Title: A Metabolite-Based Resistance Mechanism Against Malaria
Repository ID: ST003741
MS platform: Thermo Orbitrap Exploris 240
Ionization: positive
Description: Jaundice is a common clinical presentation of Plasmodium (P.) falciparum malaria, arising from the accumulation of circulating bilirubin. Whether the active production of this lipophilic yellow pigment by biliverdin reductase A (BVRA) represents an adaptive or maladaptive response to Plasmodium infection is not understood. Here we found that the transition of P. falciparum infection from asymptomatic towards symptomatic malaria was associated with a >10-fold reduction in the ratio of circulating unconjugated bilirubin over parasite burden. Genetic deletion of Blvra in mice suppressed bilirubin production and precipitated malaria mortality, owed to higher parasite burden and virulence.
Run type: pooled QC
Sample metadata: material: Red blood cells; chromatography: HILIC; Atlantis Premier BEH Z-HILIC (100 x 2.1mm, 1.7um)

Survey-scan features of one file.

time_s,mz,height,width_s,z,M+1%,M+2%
1038,765.253,1.0e5,10,-,-,-
1039,894.172,3.5e5,8,-,-,-
1039,841.999,3.4e5,28,1,57,-
1039,840.778,3.3e5,15,-,-,-
1039,843.331,2.8e5,33,-,-,-
1039,794.948,2.7e5,8,-,-,-
1039,64.016,2.5e5,220,-,-,-
1039,887.410,2.1e5,15,-,-,-
1039,894.583,2.0e5,12,-,-,-
1039,888.997,1.9e5,7,-,-,-
1039,845.828,1.7e5,6,-,-,-
1039,186.981,1.6e5,69,-,-,-
1039,888.703,1.5e5,11,-,-,-
1039,892.879,1.5e5,11,-,-,-
1039,799.840,1.5e5,9,-,-,-
1039,895.817,1.4e5,6,-,-,-
1039,847.218,1.4e5,10,-,-,-
1039,795.578,1.3e5,15,-,-,-
1039,98.974,1.2e5,9,-,-,-
1040,759.150,3.2e5,21,-,-,-
1040,882.521,2.5e5,9,-,-,-
1040,758.851,2.0e5,6,-,-,-
1040,887.349,1.7e5,12,-,-,-
1040,756.500,1.6e5,17,-,-,-
1040,850.613,1.4e5,12,-,-,-
1040,888.467,1.2e5,9,-,-,-
1040,837.442,1.2e5,14,-,-,-
1040,146.165,8.6e4,18,-,-,-
1041,889.999,3.8e5,7,-,-,-
1041,885.465,2.4e5,13,-,-,-
1041,838.051,2.2e5,10,-,-,-
1041,779.791,2.1e5,34,-,-,-
1041,888.880,1.7e5,7,-,-,-
1041,845.718,1.7e5,11,-,-,-
1041,802.261,1.5e5,10,-,-,-
1041,885.686,1.3e5,6,-,-,-
1041,756.301,1.2e5,5,-,-,-
1041,849.551,1.1e5,10,-,-,-
1041,194.975,1.1e5,15,-,-,-
1041,98.961,8.7e4,11,-,-,-
1042,882.577,2.7e5,13,-,-,-
1042,893.644,2.3e5,18,-,-,-
1042,896.760,2.2e5,20,-,-,-
1042,892.645,2.2e5,4,-,-,-
1042,850.169,2.1e5,6,-,-,-
1042,846.663,2.0e5,23,-,-,-
1042,847.106,2.0e5,11,-,-,-
1042,839.442,1.7e5,7,-,-,-
1042,758.050,1.6e5,7,-,-,-
1042,755.248,1.6e5,6,-,-,-
1042,882.299,1.4e5,9,3,102,-
1042,760.648,1.2e5,9,-,-,-
1043,887.172,2.6e5,6,-,-,-
1043,760.248,1.6e5,5,-,-,-
1043,793.997,1.6e5,5,-,-,-
1043,849.329,1.6e5,8,-,-,-
1043,889.470,1.5e5,7,-,-,-
1043,759.900,1.3e5,6,-,-,-
1043,837.608,1.1e5,6,-,-,-
1043,795.209,9.2e4,6,-,-,-
1044,896.936,9.5e4,8,-,-,-
1044,798.893,8.9e4,7,-,-,-
1044,885.907,8.1e4,10,-,-,-
1044,887.291,3.1e5,24,-,-,-
1044,798.999,2.1e5,12,-,-,-
1044,896.583,1.6e5,6,-,-,-
1044,723.192,1.5e5,4,-,-,-
1044,837.333,1.4e5,6,-,-,-
1044,796.475,1.2e5,11,-,-,-
1044,886.291,1.1e5,9,-,-,-
1044,893.761,1.1e5,5,-,-,-
1044,792.474,1.0e5,6,-,-,-
1044,839.224,9.9e4,8,-,-,-
1045,857.769,2.0e5,8,-,-,-
1045,893.818,9.2e4,11,-,-,-
1045,70.065,7.2e4,60,-,-,-
1046,846.774,2.0e5,7,-,-,-
1046,893.469,1.6e5,5,-,-,-
1046,885.348,1.1e5,8,-,-,-
1047,857.166,1.5e5,5,-,-,-
1047,795.947,1.3e5,8,-,-,-
1048,83.060,1.7e5,55,-,-,-
1048,889.114,1.2e5,6,-,-,-
1049,803.785,6.7e4,6,-,-,-
1050,798.526,6.9e4,6,-,-,-
1051,90.091,1.1e5,56,-,-,-
1051,857.869,1.1e5,6,-,-,-
1052,115.123,5.5e5,21,1,7,-
1052,182.165,1.3e5,23,-,-,-
1052,374.301,7.8e4,43,-,-,-
1053,194.117,3.0e5,20,-,-,-
1053,139.123,2.5e5,26,-,-,-
1054,113.107,5.0e5,51,-,-,-
1054,143.154,1.1e5,21,-,-,-
1054,117.138,8.4e4,12,-,-,-
1054,156.149,8.2e4,20,-,-,-
1057,157.133,1.3e5,80,-,-,-
1057,116.107,1.1e5,22,-,-,-
1058,184.181,2.2e5,23,1,11,-
1058,167.154,1.6e5,25,1,10,-
